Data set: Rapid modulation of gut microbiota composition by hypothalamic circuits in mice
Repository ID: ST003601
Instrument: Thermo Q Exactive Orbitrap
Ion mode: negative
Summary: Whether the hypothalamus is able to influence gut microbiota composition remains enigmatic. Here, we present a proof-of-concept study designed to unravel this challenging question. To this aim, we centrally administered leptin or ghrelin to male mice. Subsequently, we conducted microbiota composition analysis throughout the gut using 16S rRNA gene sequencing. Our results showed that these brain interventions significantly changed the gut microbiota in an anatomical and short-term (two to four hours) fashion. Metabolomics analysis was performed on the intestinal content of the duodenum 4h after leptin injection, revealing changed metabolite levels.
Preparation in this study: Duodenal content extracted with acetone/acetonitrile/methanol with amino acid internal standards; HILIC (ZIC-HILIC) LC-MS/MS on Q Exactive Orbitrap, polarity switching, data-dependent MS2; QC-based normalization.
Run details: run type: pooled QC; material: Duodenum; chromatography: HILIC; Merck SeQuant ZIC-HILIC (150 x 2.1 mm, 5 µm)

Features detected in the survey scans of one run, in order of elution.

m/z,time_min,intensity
90.9116,24.31,4.0e4
130.9935,24.31,3.9e4
238.9320,24.31,3.8e4
90.9818,24.36,3.6e5
328.9036,24.36,4.8e4
134.0505,24.36,3.5e4
90.9810,24.47,4.4e5
162.9835,24.47,3.6e4
270.9351,24.58,3.9e4
185.0938,24.58,3.4e4
187.8529,24.63,7.5e4
146.9608,24.63,7.3e4
313.0984,24.63,5.4e4
132.0679,24.63,3.3e4
156.0676,24.68,3.5e4
295.2278,24.68,3.4e4
112.0417,24.74,6.3e4
173.0940,24.74,4.2e4
164.9581,24.74,3.9e4
142.9829,24.74,3.6e4
137.0467,24.74,3.0e4
241.9895,24.74,2.9e4
91.0277,24.79,4.8e5
91.9909,24.79,8.2e4
213.9173,24.79,7.6e4
123.0628,24.79,4.8e4
94.9726,24.79,4.5e4
197.0676,24.79,3.9e4
172.9424,24.79,2.7e4
144.0314,24.84,6.9e4
117.0571,24.84,5.9e4
265.8770,24.84,4.2e4
374.8799,24.84,3.6e4
164.9284,24.84,3.5e4
209.9496,24.90,1.9e5
310.9317,24.90,4.0e4
327.0948,24.90,3.6e4
187.8708,24.95,9.0e4
326.9035,24.95,6.3e4
213.9117,24.95,4.4e4
292.8962,24.95,4.2e4
347.8610,24.95,3.8e4
154.9295,24.95,3.6e4
188.8587,24.95,3.3e4
144.9246,25.00,5.6e4
90.9834,25.06,6.8e4
147.0310,25.06,3.2e4
248.0777,25.06,2.9e4
62.9853,25.06,2.8e4
217.8780,25.11,6.4e4
125.8741,25.11,5.3e4
423.2752,25.11,4.6e4
327.2330,25.11,4.2e4
187.0985,25.16,7.6e4
201.1250,25.16,6.2e4
124.0416,25.16,5.7e4
159.9663,25.16,4.7e4
84.9437,25.16,3.7e4
178.9783,25.16,3.0e4
102.0206,25.22,3.0e5
197.8085,25.22,2.5e5
116.0366,25.22,2.1e5
195.8115,25.22,2.0e5
142.0520,25.22,1.7e5
125.0257,25.22,7.7e4
159.0786,25.22,6.6e4
187.1095,25.22,6.1e4
289.0675,25.22,5.8e4
272.9118,25.22,4.5e4
156.0676,25.22,4.4e4
90.9114,25.22,4.1e4
256.8219,25.22,3.8e4
255.9219,25.22,3.6e4
243.0096,25.22,3.2e4
91.0270,25.27,3.3e5
91.0144,25.27,1.3e5
315.8335,25.27,1.1e5
187.8530,25.27,9.9e4
189.8707,25.27,5.4e4
134.0009,25.27,5.3e4
226.0653,25.27,5.2e4
299.9187,25.27,4.7e4
267.8477,25.27,4.3e4
245.9021,25.27,3.1e4
240.9024,25.32,1.3e5
239.9039,25.32,1.1e5
157.8844,25.32,9.0e4
235.9263,25.32,6.7e4
136.0357,25.38,7.5e4
210.8678,25.38,6.4e4
181.0378,25.38,5.5e4
211.9469,25.38,4.0e4
180.0673,25.38,3.5e4
84.9912,25.38,3.2e4
257.9190,25.38,3.1e4
213.0887,25.38,3.1e4
224.9092,25.43,1.5e5
193.0362,25.43,5.1e4
84.0097,25.49,4.3e4
159.0674,25.49,3.7e4
82.9465,25.49,3.2e4
91.0279,25.54,3.9e5
197.8528,25.54,1.1e5
187.8706,25.54,1.1e5
780.2689,25.54,4.2e4
136.8958,25.54,3.9e4
197.0675,25.54,2.7e4
182.9977,25.59,1.6e5
168.8372,25.59,1.3e5
91.0193,25.59,1.1e5
92.0107,25.59,9.5e4
145.9509,25.59,7.9e4
178.9213,25.59,6.4e4
265.8770,25.59,5.4e4
214.8917,25.64,7.7e4
275.9058,25.64,6.7e4
185.0938,25.64,5.0e4
282.9406,25.64,4.3e4
174.0418,25.64,4.1e4
207.8375,25.64,4.1e4
119.0362,25.64,3.4e4
135.9220,25.70,9.1e4
199.8503,25.70,5.5e4
170.8343,25.80,1.7e5
153.9011,25.80,4.1e4
127.8713,25.80,2.9e4
188.8623,25.86,3.5e5
182.9827,25.86,1.9e5
213.8840,25.86,1.8e5
195.8559,25.86,9.8e4
453.2851,25.86,7.1e4
170.9453,25.86,7.1e4
187.9425,25.86,4.6e4
185.0574,25.86,4.2e4
161.8768,25.91,6.6e5
212.8853,25.91,5.0e5
186.8984,25.91,4.7e5
68.9958,25.91,4.4e5
122.8956,25.91,3.0e5
124.8923,25.91,1.0e5
170.8850,25.91,9.5e4
174.8296,25.91,4.2e4
219.0151,25.91,3.9e4
201.8486,25.91,3.5e4
157.9717,25.91,3.4e4
168.8880,25.96,2.8e5
172.8312,25.96,1.1e5
146.9841,25.96,1.0e5
187.8530,25.96,1.0e5
159.9875,25.96,3.0e4
207.9191,26.02,2.1e5
187.8707,26.02,1.1e5
90.9819,26.07,2.6e5
182.9982,26.07,1.7e5
272.9116,26.07,5.1e4
269.0879,26.07,3.9e4
82.9466,26.07,3.7e4
189.8706,26.12,5.6e4
183.8492,26.12,5.1e4
235.9263,26.12,4.8e4
143.0724,26.12,3.0e4
91.0272,26.18,4.0e5
102.0205,26.18,2.5e5
146.9607,26.18,8.1e4
69.0094,26.18,3.6e4
158.8478,26.23,4.1e5
91.9908,26.23,8.1e4
248.8871,26.23,5.0e4
160.8802,26.23,4.5e4
181.0377,26.23,4.2e4
666.1635,26.23,3.0e4
162.0571,26.23,2.9e4
266.9249,26.28,3.3e4
188.9338,26.34,5.6e4
130.9935,26.34,5.1e4
780.3066,26.34,4.6e4
215.8811,26.39,2.3e5
68.9958,26.44,5.4e5
163.8739,26.44,1.2e5
172.8687,26.44,9.8e4
240.9111,26.44,9.6e4
159.9730,26.44,7.4e4
214.9541,26.44,5.8e4
145.8633,26.44,5.3e4
116.9085,26.44,4.8e4
91.0206,26.50,5.4e4
92.0351,26.50,5.1e4
148.9812,26.50,3.9e4
91.0974,26.50,3.9e4
295.2278,26.50,3.7e4
238.9318,26.50,3.6e4
164.9582,26.50,3.3e4
327.2330,26.55,4.5e4
118.0172,26.55,4.3e4
282.9406,26.55,3.7e4
90.9802,26.60,2.9e5
299.9311,26.60,4.5e4
156.0677,26.60,3.8e4
245.9029,26.60,3.5e4
219.0151,26.60,3.1e4
282.8410,26.66,5.7e4
139.8738,26.66,4.7e4
144.0466,26.66,3.3e4
141.8691,26.71,4.9e5
197.8904,26.71,2.3e5
315.8334,26.71,1.8e5
188.8956,26.71,1.3e5
258.8189,26.71,8.7e4
219.8458,26.71,8.7e4
195.9066,26.71,7.8e4
188.9501,26.71,7.5e4
267.8475,26.71,6.9e4
261.8128,26.71,6.0e4
207.8374,26.71,5.5e4
201.8027,26.71,5.3e4
188.8586,26.71,4.8e4
171.0786,26.71,4.5e4
185.0575,26.71,3.9e4
134.0506,26.71,3.8e4
160.8362,26.71,3.6e4
191.9949,26.71,3.3e4
299.9192,26.71,3.0e4
265.8506,26.76,7.6e4
199.8876,26.76,7.5e4
163.9300,26.76,5.3e4
247.9885,26.76,3.7e4
192.0341,26.76,2.8e4
187.8711,26.82,1.0e5
172.9587,26.82,9.4e4
224.8275,26.82,7.2e4
453.2860,26.82,4.6e4
266.9246,26.82,4.4e4
143.8662,26.87,2.9e5
218.8767,26.87,1.9e5
166.8340,26.87,1.8e5
170.8717,26.87,1.4e5
317.8303,26.87,1.0e5
256.8220,26.87,8.0e4
187.8549,26.87,5.7e4
265.9503,26.87,4.0e4
307.8729,26.87,3.0e4
297.1133,26.87,3.0e4
401.8987,26.92,1.6e5
116.9299,26.92,1.5e5
146.9609,26.92,9.6e4
221.8427,26.92,7.8e4
222.8303,26.92,7.6e4
265.9116,26.92,5.4e4
486.8758,26.92,5.2e4
91.0236,26.92,4.7e4
423.2752,26.92,4.2e4
183.8989,26.92,3.2e4
150.9927,26.98,2.8e4
238.8932,27.03,2.8e4
68.9958,27.08,5.6e5
220.8734,27.08,7.7e4
349.8581,27.08,6.9e4
316.9103,27.08,5.2e4
94.0121,27.08,5.1e4
117.0571,27.08,4.7e4
213.9114,27.08,4.4e4
123.0627,27.08,3.5e4
90.9815,27.14,3.1e5
157.9772,27.14,1.7e5
182.9809,27.14,1.6e5
163.8407,27.14,1.6e5
186.8649,27.14,1.4e5
229.0043,27.14,1.4e5
142.9829,27.14,5.9e4
459.8569,27.14,5.2e4
73.9707,27.14,4.9e4
201.1251,27.14,4.8e4
202.9298,27.14,3.1e4
201.9066,27.14,2.9e4
136.8957,27.14,2.7e4
146.9731,27.19,9.7e4
182.8975,27.19,5.4e4
141.0318,27.19,3.9e4
272.9114,27.24,3.1e4
91.0279,27.30,3.2e5
180.9006,27.30,1.6e5
262.8829,27.30,1.4e5
147.9642,27.30,1.4e5
347.8609,27.30,1.1e5
91.9908,27.30,7.9e4
453.3046,27.30,5.7e4
162.8332,27.30,3.2e4
249.8918,27.30,2.6e4
68.9954,27.35,4.4e5
90.9832,27.35,1.6e5
148.9811,27.35,5.1e4
392.8512,27.35,3.3e4
91.0273,27.40,3.7e5
115.0413,27.40,4.2e4
164.0477,27.40,3.9e4
110.0260,27.40,2.6e4
232.0464,27.40,2.5e4
124.0415,27.46,5.4e4
229.9375,27.46,5.4e4
448.8115,27.46,3.4e4
147.0147,27.46,2.7e4
417.8728,27.51,8.4e4
390.8538,27.51,7.9e4
92.0107,27.56,8.0e4
423.2746,27.56,3.8e4
130.9935,27.56,3.7e4
126.9062,27.62,5.5e4
128.8793,27.62,4.6e4
159.0786,27.62,4.6e4
266.9318,27.62,3.4e4
133.0155,27.67,7.7e5
187.8726,27.67,8.0e4
181.9481,27.67,7.7e4
132.0314,27.67,6.3e4
185.8459,27.67,3.2e4
184.8951,27.67,3.0e4
68.9958,27.72,6.7e5
146.9731,27.72,1.1e5
159.9663,27.72,7.8e4
136.9110,27.72,6.3e4
253.8266,27.72,6.3e4
313.0983,27.72,4.8e4
237.9504,27.72,4.7e4
154.9293,27.72,3.8e4
157.9718,27.72,3.5e4
90.9114,27.72,3.3e4
235.9539,27.78,3.1e5
374.8799,27.78,1.0e5
291.8989,27.78,9.4e4
432.8381,27.78,3.4e4
174.0418,27.78,3.2e4
316.9211,27.83,3.5e5
289.9019,27.83,2.5e5
91.0284,27.83,2.4e5
91.0109,27.83,1.4e5
338.8132,27.83,4.7e4
136.0527,27.83,3.4e4
180.0677,27.83,3.1e4
171.0674,27.83,2.6e4
248.9218,27.88,7.6e5
132.8691,27.88,6.2e5
259.8158,27.88,3.0e5
208.9350,27.88,2.0e5
332.8951,27.88,1.6e5
187.9425,27.88,7.4e4
376.8767,27.88,4.9e4
307.8730,27.88,4.3e4
82.9466,27.88,3.7e4
255.0097,27.88,3.6e4
459.8570,27.88,3.2e4
450.2858,27.88,3.1e4
208.8457,27.88,2.7e4
143.0361,27.88,2.6e4
146.9611,27.94,8.8e4
203.9372,27.94,7.8e4
220.9272,27.94,5.1e4
295.8199,27.94,4.0e4
145.8632,27.94,3.6e4
132.9930,27.99,5.7e5
182.9817,27.99,2.1e5
320.8418,27.99,6.8e4
363.8347,27.99,6.4e4
205.8402,27.99,5.6e4
86.0001,28.04,7.5e5
206.9223,28.04,1.8e5
173.9664,28.04,1.0e5
322.8389,28.04,6.4e4
365.8321,28.04,5.3e4
261.8128,28.04,5.0e4
325.2385,28.04,3.2e4
356.1715,28.04,3.0e4
188.8586,28.04,2.8e4
209.9197,28.04,2.1e4
219.0148,28.10,2.5e4
165.8376,28.15,5.7e4
193.8547,28.15,5.2e4
187.8530,28.15,5.1e4
120.9025,28.15,4.4e4
194.9895,28.15,2.9e4
157.8732,28.15,2.4e4
68.9958,28.20,7.1e5
91.0274,28.20,2.9e5
182.9974,28.20,2.1e5
161.8435,28.20,1.7e5
199.8056,28.20,1.7e5
216.8813,28.20,1.1e5
264.8800,28.20,9.0e4
126.8822,28.20,6.7e4
221.8427,28.20,6.0e4
187.8728,28.20,5.0e4
119.9500,28.20,4.2e4
191.9296,28.20,3.9e4
99.0095,28.20,3.5e4
117.9299,28.20,3.4e4
127.9405,28.20,3.1e4
305.8761,28.25,1.2e5
159.8462,28.25,8.2e4
232.9319,28.25,7.2e4
246.9271,28.25,6.0e4
181.9005,28.25,4.1e4
